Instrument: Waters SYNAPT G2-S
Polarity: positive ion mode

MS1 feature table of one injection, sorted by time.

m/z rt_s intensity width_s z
165.055 233 2.1e3 25 -
167.107 233 1.9e3 20 -
229.083 233 1.7e3 20 -
263.090 233 1.6e3 25 -
497.127 233 1.5e3 16 -
271.152 233 1.4e3 28 -
276.126 233 4.5e2 40 -
307.155 233 4.5e2 28 -
450.178 233 4.1e2 33 -
423.127 236 2.2e3 28 -
405.115 236 1.8e3 15 -
343.137 236 1.6e3 15 -
295.115 236 1.5e3 25 -
421.111 236 1.3e3 15 -
116.975 236 3.2e2 116 -
209.154 241 2.0e3 28 -
397.147 241 1.5e3 28 -
109.065 241 6.3e2 12 -
187.127 241 4.8e2 80 -
285.075 241 3.1e2 32 -
399.162 245 1.5e3 32 -
153.091 245 9.9e2 23 -
245.117 245 8.4e2 45 -
147.044 245 7.5e2 28 -
563.248 245 3.3e2 16 -
471.183 249 2.2e3 23 -
180.102 249 2.1e3 16 -
358.150 249 9.4e2 25 -
269.189 249 6.3e2 40 -
309.079 249 5.4e2 16 -
411.126 249 4.0e2 41 -
548.270 253 2.3e3 16 -
182.058 253 2.1e3 16 -
326.197 253 1.4e3 13 -
153.056 253 1.3e3 36 -
523.252 253 1.3e3 32 -
156.043 253 4.3e2 48 -
327.124 253 3.4e2 33 -
397.145 258 1.7e3 12 -
455.189 258 9.2e2 48 -
175.149 258 8.2e2 25 -
435.199 258 6.1e2 45 -
279.158 258 4.3e2 61 -
250.901 258 3.5e2 28 -
221.079 261 2.5e3 25 -
467.153 261 1.3e3 25 -
191.941 261 8.2e2 112 -
122.027 261 7.3e2 12 -
217.104 261 6.6e2 149 -
192.949 261 5.7e2 152 -
199.149 265 2.5e3 20 -
280.088 265 2.3e3 15 -
103.055 265 2.3e3 12 -
185.024 265 2.0e3 15 -
413.141 265 1.9e3 28 -
117.071 265 1.5e3 33 -
370.082 265 1.5e3 15 -
237.110 265 1.2e3 36 -
205.088 265 1.1e3 28 -
297.168 265 8.8e2 32 -
187.148 265 3.4e2 68 -
201.164 265 3.3e2 25 -
183.117 269 2.5e3 25 -
109.102 269 2.3e3 17 -
157.102 269 2.1e3 17 -
175.112 269 2.0e3 17 -
189.128 269 1.9e3 20 -
173.097 269 1.9e3 24 -
301.163 269 1.9e3 28 -
213.127 269 1.8e3 28 -
161.097 269 1.8e3 17 -
141.070 269 1.8e3 17 -
235.095 269 1.7e3 28 -
179.108 269 1.7e3 17 -
189.092 269 1.7e3 17 -
237.148 269 1.7e3 32 -
169.102 269 1.6e3 28 -
171.117 269 1.5e3 32 -
145.064 269 1.5e3 20 -
207.138 269 1.4e3 20 -
281.137 269 1.4e3 24 -
217.123 269 1.3e3 32 -
151.113 269 1.2e3 24 -
199.112 269 1.2e3 48 -
155.086 269 1.1e3 20 -
123.045 269 1.1e3 36 -
203.143 269 1.0e3 28 -
203.071 269 1.0e3 20 -
232.998 269 9.7e2 36 -
263.127 269 9.2e2 37 -
185.132 269 9.1e2 20 -
161.133 269 8.4e2 25 -
164.067 269 8.3e2 20 -
152.062 269 8.0e2 32 -
201.093 269 8.0e2 21 -
215.107 269 6.6e2 45 -
463.119 269 3.9e2 48 -
451.153 273 1.2e3 17 -
107.050 273 1.1e3 21 -
215.143 273 2.9e2 32 -
299.200 278 1.4e3 16 -
233.153 278 1.3e3 13 -
253.195 278 1.1e3 25 -
307.116 278 9.4e2 16 -
247.131 278 7.0e2 43 -
427.196 278 5.9e2 40 -
287.098 278 5.9e2 64 -
235.133 281 2.4e3 20 -
385.119 281 1.4e3 23 -
387.163 281 1.2e3 15 -
209.939 281 8.6e2 101 -
179.067 281 3.8e2 28 -
205.122 286 2.5e3 15 -
163.112 286 2.5e3 15 -
147.081 286 1.9e3 23 -
128.063 286 1.6e3 15 -
187.112 286 1.4e3 15 -
141.071 286 1.4e3 23 -
453.105 286 9.4e2 28 -
229.140 289 1.2e3 16 -
307.152 293 1.6e3 45 -
191.144 293 1.2e3 23 -
151.923 293 1.1e3 169 -
247.097 293 9.4e2 40 -
223.907 293 7.4e2 182 -
156.043 293 4.4e2 68 -
184.886 293 4.2e2 71 -
193.918 293 3.5e2 64 -
309.935 293 3.1e2 44 -
411.161 298 2.4e3 23 -
165.091 298 2.3e3 20 -
112.957 298 1.2e3 101 -
167.918 298 8.8e2 89 -
130.967 298 8.2e2 137 -
142.967 298 7.3e2 129 -
120.081 298 5.3e2 31 -
101.940 298 4.2e2 88 -
193.132 298 4.2e2 64 -
307.861 298 3.7e2 48 -
457.203 301 2.0e3 28 -
223.169 301 1.3e3 23 -
131.951 301 7.2e2 48 -
327.167 301 5.9e2 36 -
280.099 301 2.6e2 43 -
153.019 306 1.9e3 25 -
385.146 306 1.7e3 25 -
289.103 306 1.6e3 16 -
199.021 306 1.5e3 16 -
476.249 306 1.2e3 36 -
137.060 306 1.0e3 16 -
203.069 306 1.0e3 33 -
301.072 306 8.0e2 40 -
167.107 306 5.7e2 20 -
214.916 306 3.8e2 23 -
287.918 306 3.0e2 31 -
215.018 306 2.2e2 20 -
279.864 306 2.1e2 24 -
247.893 306 2.0e2 49 -
181.086 309 2.5e3 20 -
245.895 309 8.3e2 88 -
263.090 309 6.6e2 16 -
209.081 309 5.3e2 41 -
196.914 309 4.0e2 48 -
110.009 309 3.7e2 68 -
431.187 314 1.3e3 16 -
471.220 314 1.3e3 31 -
285.074 314 8.2e2 25 -
108.081 314 5.3e2 48 -
103.055 314 4.7e2 28 -
124.956 314 4.0e2 112 -
194.928 314 3.0e2 64 -
192.921 314 2.7e2 40 -
201.887 314 1.8e2 40 -
195.065 317 2.2e3 20 -
345.178 317 1.6e3 33 1
293.138 317 1.6e3 16 -
158.962 317 1.0e3 136 -
208.944 317 8.9e2 97 -
136.932 317 8.8e2 194 -
168.102 317 7.6e2 44 -
250.900 317 7.6e2 44 -
181.933 317 4.9e2 132 -
138.990 317 4.3e2 20 -
261.112 317 4.0e2 31 -
173.983 317 2.6e2 23 -
190.933 321 1.9e3 109 -
233.079 321 1.9e3 12 -
429.172 321 1.9e3 20 -
191.143 321 1.6e3 23 -
271.204 321 1.4e3 20 -
268.910 321 1.3e3 126 -
236.939 321 1.1e3 154 -
144.993 321 1.0e3 137 -
269.910 321 5.5e2 36 -
179.918 321 4.6e2 104 -
309.133 321 3.7e2 20 -
283.165 321 3.7e2 20 -
223.095 325 1.7e3 20 -
218.928 325 1.1e3 166 -
344.149 325 1.1e3 15 -
